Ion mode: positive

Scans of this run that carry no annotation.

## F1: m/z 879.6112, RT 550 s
msms = {415.2904: 3, 487.3192: 6, 877.5865: 9, 877.9120: 15, 879.6116: 100}

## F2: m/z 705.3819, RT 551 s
msms = {89.0607: 4, 117.0906: 4, 166.0847: 4, 191.1017: 3, 197.0801: 4, 355.0719: 5, 396.2997: 4, 535.4984: 4, 671.3799: 5, 680.4628: 3, 701.7982: 5, 702.1247: 6, 702.5140: 9, 703.4665: 3, 703.5303: 5, 705.3819: 100}

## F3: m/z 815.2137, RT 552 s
msms = {147.0663: 19, 149.0440: 15, 167.0549: 7, 207.0369: 7, 208.0330: 4, 221.0844: 31, 225.0412: 10, 239.0947: 26, 240.0950: 6, 267.0012: 12, 281.0500: 45, 282.0558: 9, 285.0083: 17, 299.0621: 29, 300.0618: 10, 326.9691: 4, 341.0192: 17, 343.0172: 4, 344.9743: 9, 355.0702: 100, 356.0705: 30, 357.0656: 19, 359.0284: 14, 360.0295: 5, 400.9856: 8, 415.0362: 14, 416.0372: 9, 417.0347: 5, 418.9950: 5, 429.0878: 5, 503.1027: 4, 815.2225: 5}

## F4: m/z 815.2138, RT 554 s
msms = {73.0468: 10, 115.0747: 4, 147.0650: 14, 149.0457: 15, 150.0466: 4, 157.1241: 4, 167.0532: 8, 207.0274: 6, 221.0844: 29, 222.0864: 7, 225.0435: 13, 239.0959: 21, 266.9956: 12, 281.0510: 33, 282.0540: 5, 283.0503: 5, 285.0088: 19, 286.0078: 6, 299.0602: 22, 300.0638: 10, 301.0556: 6, 326.9643: 7, 327.9682: 4, 341.0174: 15, 342.0181: 8, 355.0699: 100, 356.0727: 29, 357.0669: 16, 359.0261: 13, 360.0313: 6, 400.9851: 5, 415.0415: 5, 416.0432: 6, 429.0870: 4, 815.2065: 13}

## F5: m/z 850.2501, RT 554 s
msms = {137.1079: 5, 147.0670: 6, 149.0436: 7, 175.1299: 6, 223.0610: 9, 224.0628: 5, 266.9983: 8, 267.9993: 5, 281.0497: 10, 282.0515: 5, 285.0053: 9, 286.0100: 7, 297.0770: 9, 299.0629: 17, 341.0163: 18, 355.0693: 100, 356.0692: 26, 357.0654: 14, 358.0715: 5, 359.0284: 20, 360.0292: 7, 371.1018: 22, 372.0988: 8, 373.1056: 5, 415.0364: 5, 429.0901: 20, 430.0874: 12, 431.0891: 5, 432.0960: 5, 445.1213: 6, 641.4613: 5, 847.2988: 4, 848.2283: 22, 848.3293: 5, 848.5660: 34}

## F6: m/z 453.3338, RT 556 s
msms = {159.1150: 5, 166.1218: 7, 187.0372: 100, 188.0387: 10, 318.7896: 8, 450.4008: 7, 451.2279: 12, 451.3994: 13, 453.3274: 8}

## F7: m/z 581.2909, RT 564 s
msms = {111.0793: 4, 165.0900: 5, 252.2677: 13, 270.2743: 5, 278.2894: 4, 282.2771: 4, 310.3104: 6, 452.3634: 100, 453.3673: 28, 455.9916: 7, 475.9997: 4, 506.4969: 6, 524.5048: 31, 558.0173: 23, 566.5188: 9, 578.6631: 8, 579.3516: 12, 579.4858: 6, 579.6592: 8, 581.2852: 5}

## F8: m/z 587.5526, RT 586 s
msms = {109.1007: 1, 151.1480: 2, 280.2997: 3, 289.9416: 2, 298.3091: 4, 393.9765: 2, 413.9825: 2, 455.9923: 2, 475.9944: 7, 495.9972: 2, 548.5474: 2, 558.0168: 31, 559.0278: 2, 560.0225: 2, 566.5523: 2, 567.5551: 3, 585.0671: 1, 585.4028: 2, 585.4516: 9, 586.0493: 15, 587.5516: 100}

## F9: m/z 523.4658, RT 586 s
msms = {81.0701: 4, 138.0918: 4, 140.1096: 4, 144.0829: 5, 155.1198: 14, 156.1188: 3, 165.0922: 4, 176.1064: 15, 190.1229: 4, 210.1498: 4, 264.2705: 7, 268.2635: 4, 281.0542: 3, 282.2834: 4, 283.0506: 3, 287.2742: 3, 299.0576: 3, 299.3078: 4, 386.3843: 10, 387.3810: 4, 441.3609: 5, 506.4351: 11, 507.4467: 10, 520.4139: 4, 521.3073: 5, 521.3591: 3, 523.4633: 100}

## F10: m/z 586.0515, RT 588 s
msms = {267.9464: 5, 270.2802: 5, 282.2770: 4, 298.3126: 7, 331.9550: 5, 393.9690: 8, 455.9900: 7, 475.9968: 13, 558.0198: 100, 559.0220: 12, 566.5536: 6, 586.0489: 32}

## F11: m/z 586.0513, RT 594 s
msms = {264.2686: 8, 266.2827: 7, 300.2939: 7, 329.9598: 5, 393.9796: 6, 455.9907: 8, 476.0007: 15, 522.5294: 14, 523.5275: 21, 558.0225: 100, 559.0198: 9, 565.5403: 11, 566.5635: 9, 567.5536: 4, 583.5098: 5, 584.4900: 6, 586.0539: 36}

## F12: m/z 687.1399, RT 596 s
msms = {89.0601: 2, 109.0635: 2, 166.0923: 2, 209.0809: 2, 351.2264: 2, 467.3169: 4, 685.3680: 2, 685.4402: 9, 685.5003: 3, 687.1393: 100}

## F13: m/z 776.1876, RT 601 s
msms = {144.0766: 7, 158.9643: 8, 226.9527: 20, 704.7921: 7, 704.9928: 7, 713.8060: 6, 722.2015: 6, 722.4064: 14, 722.6036: 12, 722.8068: 7, 723.0009: 10, 731.4057: 5, 731.6132: 13, 731.8138: 8, 740.0137: 10, 740.2173: 10, 742.9116: 8, 743.1622: 11, 743.4208: 8, 743.6702: 8, 748.6169: 11, 748.8227: 28, 749.0223: 22, 749.2239: 15, 749.4244: 9, 764.9272: 7, 765.1768: 8, 766.2316: 7, 766.4299: 12, 766.6292: 17, 766.8336: 12, 767.0305: 8, 776.1860: 100}
